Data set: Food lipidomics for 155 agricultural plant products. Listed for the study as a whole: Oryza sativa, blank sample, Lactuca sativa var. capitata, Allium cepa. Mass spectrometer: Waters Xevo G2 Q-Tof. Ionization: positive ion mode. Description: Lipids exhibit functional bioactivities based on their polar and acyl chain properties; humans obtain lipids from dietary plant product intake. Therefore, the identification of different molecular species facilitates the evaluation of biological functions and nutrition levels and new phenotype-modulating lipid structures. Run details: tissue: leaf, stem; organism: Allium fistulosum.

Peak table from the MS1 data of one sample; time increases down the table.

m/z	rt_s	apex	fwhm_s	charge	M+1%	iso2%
149.026	4	4.4e2	3	-	-	-
190.959	4	6.2e2	4	-	-	-
196.997	4	5.4e2	3	-	-	-
155.973	4	4.6e2	6	-	-	-
197.001	4	7.5e2	6	-	-	-
118.086	5	6.4e2	3	-	-	-
129.104	6	3.5e2	1	-	-	-
191.955	6	3.0e2	2	-	-	-
182.986	6	5.8e2	2	-	-	-
129.099	6	2.9e2	2	-	-	-
147.927	7	6.2e2	2	-	-	-
170.127	7	4.7e2	8	-	-	-
171.145	7	4.1e2	2	-	-	-
149.932	8	7.3e2	6	-	-	-
144.981	9	1.1e3	2	-	-	-
144.983	9	1.2e3	6	-	-	-
190.958	10	5.2e2	2	-	-	-
279.099	11	2.7e2	2	-	-	-
146.980	12	7.2e2	6	-	-	-
155.976	12	3.6e2	4	-	-	-
149.929	12	7.5e2	1	-	-	-
190.957	12	7.1e2	2	-	-	-
155.969	12	3.8e2	2	-	-	-
182.983	13	1.1e3	1	-	-	-
190.960	13	7.3e2	4	-	-	-
204.059	15	1.4e3	5	-	-	-
138.056	15	4.5e2	3	-	-	-
165.052	15	3.8e2	6	-	-	-
205.104	15	1.1e3	4	-	-	-
157.121	15	9.9e2	5	-	-	-
138.093	15	9.5e2	7	-	-	-
113.094	15	4.2e2	5	-	-	-
395.071	17	1.5e3	6	-	-	-
538.018	17	1.4e3	5	-	-	-
168.103	17	1.3e3	7	-	-	-
553.023	17	1.3e3	10	-	-	-
568.990	17	1.2e3	8	-	-	-
188.071	17	1.2e3	6	-	-	-
177.054	17	1.2e3	5	-	-	-
132.100	17	9.8e2	6	-	-	-
